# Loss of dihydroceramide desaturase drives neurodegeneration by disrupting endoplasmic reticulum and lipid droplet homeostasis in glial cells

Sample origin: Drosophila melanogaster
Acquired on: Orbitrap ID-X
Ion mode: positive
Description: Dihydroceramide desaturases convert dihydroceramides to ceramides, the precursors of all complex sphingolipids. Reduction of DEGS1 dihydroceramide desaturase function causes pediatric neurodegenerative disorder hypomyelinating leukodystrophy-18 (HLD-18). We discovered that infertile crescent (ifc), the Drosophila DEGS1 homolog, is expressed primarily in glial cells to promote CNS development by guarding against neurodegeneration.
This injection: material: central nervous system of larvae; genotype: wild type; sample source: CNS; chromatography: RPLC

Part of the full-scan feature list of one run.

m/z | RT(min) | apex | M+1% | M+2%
353.266 | 7.56 | 1.1e5 | - | -
567.177 | 7.56 | 9.4e4 | 25 | -
683.543 | 7.56 | 6.5e4 | - | -
408.893 | 7.56 | 5.3e4 | - | -
713.609 | 7.57 | 1.1e5 | - | -
713.585 | 7.57 | 5.9e4 | 44 | -
545.195 | 7.59 | 1.3e5 | - | -
691.529 | 7.59 | 1.2e5 | 40 | 9
686.574 | 7.59 | 9.7e4 | 42 | 12
731.619 | 7.59 | 9.1e4 | - | -
704.584 | 7.59 | 8.9e4 | 39 | 9
331.284 | 7.59 | 7.7e4 | 22 | -
709.540 | 7.59 | 5.8e4 | 45 | 16
376.342 | 7.59 | 5.6e4 | - | -
313.274 | 7.60 | 1.1e5 | 20 | -
460.269 | 7.60 | 7.0e4 | 29 | -
431.384 | 7.60 | 4.8e4 | 24 | -
225.207 | 7.68 | 7.9e4 | 14 | -
468.345 | 7.81 | 1.1e5 | 31 | -
255.945 | 7.86 | 1.8e5 | - | -
667.479 | 8.04 | 4.7e4 | 79 | -
645.466 | 8.12 | 5.0e4 | 58 | -
431.384 | 8.18 | 9.9e4 | 27 | -
623.453 | 8.22 | 4.9e4 | 64 | -
588.447 | 8.23 | 2.0e5 | 32 | 7
602.463 | 8.23 | 9.2e4 | 38 | 8
574.431 | 8.23 | 4.9e4 | 35 | -
604.800 | 8.23 | 4.6e4 | - | -
518.369 | 8.23 | 1.7e5 | 29 | 6
545.380 | 8.23 | 3.9e4 | 19 | -
466.426 | 8.25 | 7.8e4 | 34 | -
601.440 | 8.29 | 5.3e4 | 62 | -
554.176 | 8.36 | 2.6e5 | 43 | 26
371.101 | 8.36 | 1.9e5 | 21 | 15
355.070 | 8.36 | 6.7e4 | 22 | 17
579.427 | 8.36 | 5.6e4 | 57 | -
456.405 | 8.41 | 4.2e4 | 25 | -
557.413 | 8.45 | 5.2e4 | 66 | -
517.367 | 8.54 | 6.1e4 | 37 | -
535.400 | 8.54 | 4.5e4 | 70 | -
484.436 | 8.63 | 1.0e5 | 31 | 6
513.387 | 8.64 | 3.8e4 | 67 | -
431.384 | 8.70 | 7.8e4 | 26 | -
964.714 | 8.74 | 4.4e4 | 57 | 21
920.688 | 8.82 | 5.5e4 | 48 | 23
547.403 | 8.82 | 3.9e4 | 36 | -
750.500 | 8.89 | 4.5e4 | 78 | -
636.424 | 8.90 | 7.5e4 | 36 | 10
543.383 | 8.91 | 9.3e4 | 29 | -
876.662 | 8.95 | 6.1e4 | 46 | 12
421.195 | 9.00 | 5.2e4 | 29 | -
603.793 | 9.02 | 5.0e4 | - | -
728.487 | 9.03 | 5.0e4 | 43 | -
832.636 | 9.07 | 5.1e4 | - | -
293.899 | 9.14 | 9.9e4 | - | -
706.474 | 9.14 | 7.4e4 | 67 | -
478.410 | 9.17 | 1.6e5 | 32 | 4
415.342 | 9.17 | 1.5e5 | - | -
455.334 | 9.17 | 1.1e5 | - | -
788.609 | 9.17 | 6.0e4 | 39 | -
450.379 | 9.17 | 5.3e4 | 27 | -
428.837 | 9.19 | 1.1e5 | - | -
416.345 | 9.19 | 3.9e4 | - | -
682.363 | 9.24 | 7.5e4 | 36 | 7
654.332 | 9.24 | 6.3e4 | 38 | -
724.410 | 9.24 | 6.1e4 | 42 | -
738.426 | 9.24 | 5.9e4 | 44 | 13
684.461 | 9.26 | 7.0e4 | 87 | -
406.855 | 9.28 | 1.8e5 | - | -
445.120 | 9.28 | 5.7e4 | 33 | 23
604.800 | 9.28 | 4.9e4 | - | -
450.819 | 9.28 | 4.6e4 | - | -
744.583 | 9.28 | 4.6e4 | 42 | -
460.269 | 9.36 | 7.5e4 | 29 | -
547.403 | 9.39 | 5.1e4 | 30 | -
225.207 | 9.40 | 4.4e4 | - | -
662.447 | 9.41 | 9.6e4 | 71 | -
456.828 | 9.49 | 4.3e4 | - | -
640.434 | 9.54 | 1.1e5 | 68 | -
656.531 | 9.54 | 3.9e4 | 34 | -
448.291 | 9.58 | 5.1e4 | 30 | -
421.195 | 9.58 | 4.2e4 | 26 | -
592.461 | 9.60 | 4.6e4 | 40 | -
460.269 | 9.61 | 8.3e4 | - | -
530.348 | 9.61 | 7.2e4 | - | -
547.403 | 9.61 | 6.9e4 | 30 | -
595.208 | 9.64 | 1.2e5 | 25 | -
747.592 | 9.64 | 1.0e5 | 47 | 14
742.637 | 9.64 | 9.3e4 | - | -
341.305 | 9.65 | 1.1e5 | 22 | -
443.268 | 9.65 | 1.0e5 | 27 | -
769.671 | 9.65 | 8.8e4 | - | -
431.384 | 9.65 | 5.8e4 | - | -
359.316 | 9.65 | 4.2e4 | - | -
769.648 | 9.65 | 4.0e4 | - | -
573.227 | 9.66 | 1.3e5 | 27 | -
590.445 | 9.67 | 5.0e4 | - | -
743.640 | 9.67 | 4.7e4 | - | -
545.387 | 9.67 | 4.4e4 | 31 | -
739.606 | 9.67 | 4.1e4 | 40 | -
